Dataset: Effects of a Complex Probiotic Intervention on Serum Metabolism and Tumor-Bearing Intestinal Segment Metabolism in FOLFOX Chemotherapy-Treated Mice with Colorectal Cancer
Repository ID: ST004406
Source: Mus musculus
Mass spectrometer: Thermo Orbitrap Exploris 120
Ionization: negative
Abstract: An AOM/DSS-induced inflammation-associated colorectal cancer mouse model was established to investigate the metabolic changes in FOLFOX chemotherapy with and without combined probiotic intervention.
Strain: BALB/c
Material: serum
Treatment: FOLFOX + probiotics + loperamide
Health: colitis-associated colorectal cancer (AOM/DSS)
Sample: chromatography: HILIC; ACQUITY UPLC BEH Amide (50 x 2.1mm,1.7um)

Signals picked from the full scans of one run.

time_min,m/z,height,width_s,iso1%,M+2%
2.93,324.092,6.7e5,5,-,-
2.93,326.108,5.1e5,3,-,-
2.93,139.026,4.9e5,5,-,-
2.93,546.171,4.8e5,3,-,-
2.93,206.010,4.1e5,7,-,-
2.93,221.066,4.1e5,11,-,-
2.93,244.055,3.8e5,4,21,-
2.93,119.976,3.7e5,6,-,-
2.93,82.029,3.5e5,10,-,-
2.93,555.153,3.4e5,5,25,-
2.93,191.019,3.1e5,12,-,-
2.93,558.983,2.4e5,3,-,-
2.93,116.035,2.4e5,3,-,-
2.93,417.999,2.3e5,3,-,-
2.93,433.973,2.2e5,3,-,-
2.93,359.118,2.1e5,3,-,-
2.93,554.156,2.0e5,5,-,-
2.93,203.022,1.9e5,30,-,-
2.93,116.928,1.8e5,5,-,-
2.93,172.061,1.8e5,14,-,-
2.93,155.001,1.7e5,46,-,-
2.93,103.003,1.6e5,11,-,-
2.93,580.969,1.6e5,2,-,-
2.93,105.019,1.6e5,6,-,-
2.93,283.067,1.6e5,5,-,-
2.93,155.046,1.4e5,11,-,-
2.93,543.014,1.4e5,3,-,-
2.93,210.016,1.3e5,8,-,-
2.93,202.071,1.2e5,13,-,-
2.93,242.067,1.1e5,3,-,-
2.93,493.984,1.1e5,3,-,-
2.93,288.974,1.0e5,3,-,-
2.93,357.109,9.2e4,3,-,-
2.93,96.020,9.1e4,3,-,-
2.93,285.270,8.5e4,34,-,-
2.93,488.977,8.3e4,3,-,-
2.93,473.237,7.9e4,3,-,-
2.93,163.024,5.8e4,11,-,-
2.93,415.305,4.9e4,52,-,-
2.93,90.009,4.6e4,16,-,-
2.93,177.990,4.5e4,3,-,-
2.93,251.095,3.8e4,5,-,-
2.94,332.078,5.5e5,8,14,-
2.94,427.125,2.6e5,5,21,-
2.94,331.082,1.5e5,5,-,-
2.94,363.998,1.4e5,3,-,-
2.94,283.029,1.3e5,5,-,-
2.94,305.247,1.2e5,40,-,-
2.94,299.005,1.1e5,3,-,-
2.94,291.026,1.1e5,3,-,-
2.94,329.027,1.1e5,3,-,-
2.94,564.996,8.4e4,3,-,-
2.94,199.010,7.8e4,5,-,-
2.94,134.046,7.7e4,11,-,-
2.94,426.128,7.6e4,7,-,-
2.94,298.069,7.5e4,5,-,-
2.94,379.972,5.9e4,3,-,-
2.94,158.045,5.2e4,13,-,-
2.94,345.001,4.7e4,3,-,-
2.94,236.004,4.1e4,3,-,-
2.94,330.030,4.1e4,3,-,-
2.95,208.984,1.0e6,3,-,-
2.95,102.056,3.2e5,3,-,-
2.95,302.072,2.2e5,5,-,-
2.95,452.081,1.5e5,3,-,-
2.95,261.027,1.5e5,3,-,-
2.95,209.948,1.3e5,3,-,-
2.95,224.958,1.1e5,5,-,-
2.95,365.088,9.5e4,4,-,-
2.95,425.123,6.7e4,5,-,-
2.95,293.068,6.1e4,3,-,-
2.95,512.141,5.3e4,5,-,-
2.95,457.135,5.2e4,3,-,-
2.95,361.006,4.8e4,3,-,-
2.95,335.078,4.4e4,5,-,-
2.95,373.042,4.1e4,3,-,-
2.95,307.263,3.8e4,4,-,-
2.96,213.012,8.9e5,3,-,-
2.96,275.031,4.8e5,3,-,-
2.96,407.129,2.5e5,3,-,-
2.96,229.007,1.9e5,3,-,-
2.96,254.014,1.4e5,4,-,-
2.96,398.122,7.8e4,5,-,-
2.96,466.136,6.6e4,3,-,-
2.96,316.060,4.8e4,4,-,-
2.96,248.972,4.1e4,5,-,-
2.96,242.175,3.9e4,6,-,-
2.96,402.088,3.8e4,3,-,-
2.96,443.114,3.3e4,3,-,-
2.96,157.123,3.3e4,4,-,-
2.96,271.227,3.1e4,5,-,-
2.96,885.547,2.9e4,3,-,-
2.97,341.083,1.8e6,5,11,2
2.97,325.087,6.0e5,5,11,-
2.97,274.060,2.3e5,3,-,-
2.97,217.082,1.9e5,3,-,-
2.97,145.061,1.1e5,3,-,-
2.97,258.082,1.0e5,3,-,-
2.97,323.134,8.0e4,3,-,-
2.97,117.068,4.7e4,3,-,-
2.97,752.909,4.7e4,3,-,-
2.97,255.250,3.7e4,3,-,-
2.97,298.246,3.1e4,3,-,-
2.97,173.008,2.8e4,3,-,-
2.98,199.037,8.4e5,3,-,-
2.98,260.022,2.8e5,3,-,-
2.98,721.890,1.2e5,3,41,-
2.98,423.124,5.1e4,5,-,-
3.00,736.914,9.1e5,3,74,-
3.00,766.925,8.7e5,3,84,-
3.00,735.907,6.6e5,3,69,-
3.00,765.918,6.2e5,3,86,-
3.00,162.939,3.0e5,5,-,-
3.00,328.106,2.0e5,5,-,-
3.00,326.144,1.0e5,4,-,-
3.00,378.240,9.1e4,14,-,-
3.01,296.134,2.0e6,2,11,-
3.01,269.087,1.4e6,2,-,-
3.01,255.071,2.1e5,3,-,-
3.01,188.082,1.9e5,5,-,-
3.01,154.036,9.3e4,2,-,-
3.02,528.277,1.6e6,3,26,-
3.02,278.087,1.2e6,5,-,-
3.02,271.106,1.2e6,3,-,-
3.02,253.092,1.0e6,3,-,-
3.02,244.058,8.3e5,4,-,-
3.02,71.014,5.0e5,4,-,-
3.02,313.113,4.2e5,3,-,-
3.02,260.077,4.0e5,5,-,-
3.02,217.022,3.8e5,4,-,-
3.02,87.008,3.7e5,5,-,-
3.02,180.066,3.5e5,3,-,-
3.02,223.081,3.4e5,3,-,-
3.02,198.074,3.2e5,3,-,-
3.02,262.092,2.5e5,5,16,-
3.02,177.040,2.4e5,5,-,-
3.02,179.038,2.4e5,5,-,-
3.02,173.092,2.3e5,3,-,-
3.02,146.082,2.2e5,8,-,-
3.02,244.082,2.2e5,5,-,-
3.02,278.043,2.0e5,3,-,-
3.02,181.071,1.9e5,5,-,-
3.02,303.077,1.5e5,3,-,-
3.02,147.946,1.5e5,5,-,-
3.02,189.066,1.4e5,7,-,-
3.02,200.032,1.3e5,3,-,-
3.02,465.968,1.1e5,4,-,-
3.02,99.008,1.0e5,5,-,-
3.02,95.013,9.2e4,5,-,-
3.02,159.029,7.7e4,5,-,-
3.02,227.086,6.7e4,5,-,-
3.02,156.052,5.7e4,5,-,-
3.02,145.098,5.7e4,11,-,-
3.02,134.028,3.5e4,3,-,-
3.03,228.063,2.9e5,3,-,-
3.03,312.024,2.7e5,3,-,-
3.03,75.008,1.9e5,5,-,-
3.03,221.984,1.7e5,5,-,-
3.03,360.105,1.7e5,3,-,-
3.03,690.807,1.5e5,3,-,-
3.03,172.985,1.5e5,4,-,-
3.03,218.021,1.3e5,3,-,-
3.03,221.154,1.3e5,5,-,-
3.03,267.089,1.2e5,4,-,-
3.03,265.074,1.2e5,5,-,-
3.03,199.001,1.2e5,3,-,-
3.03,644.798,1.0e5,7,-,-
3.03,670.835,9.9e4,5,-,-
3.03,787.768,9.7e4,4,-,-
3.03,608.909,9.6e4,3,-,-
3.03,805.748,9.4e4,3,-,-
3.03,379.224,9.2e4,5,-,-
3.03,242.006,8.7e4,3,-,-
3.03,149.944,7.7e4,5,-,-
3.03,262.048,7.1e4,4,-,-
3.03,727.902,6.6e4,3,-,-
3.03,924.693,6.5e4,4,-,-
3.03,496.953,5.8e4,3,-,-
3.03,116.978,5.2e4,5,-,-
3.03,110.024,4.5e4,15,-,-
3.03,144.066,4.3e4,4,-,-
3.03,311.294,3.5e4,10,-,-
3.03,509.862,3.3e4,5,-,-
3.03,148.040,3.2e4,5,-,-
3.04,506.887,2.0e6,3,11,41
3.04,686.809,1.8e6,3,17,50
3.04,187.001,1.7e6,4,6,6
3.04,310.933,1.6e6,4,6,24
3.04,744.850,1.1e6,3,20,48
3.04,588.832,1.1e6,4,13,43
3.04,784.785,1.1e6,3,23,62
3.04,392.879,9.4e5,5,9,28
3.04,410.001,8.2e5,3,13,22
3.04,407.986,8.1e5,2,-,-
3.04,505.962,7.5e5,2,-,-
3.04,507.979,7.3e5,3,17,30
3.04,604.864,6.7e5,4,12,40
3.04,142.975,6.7e5,4,-,-
3.04,490.855,6.6e5,5,12,35
3.04,882.762,6.1e5,3,20,-
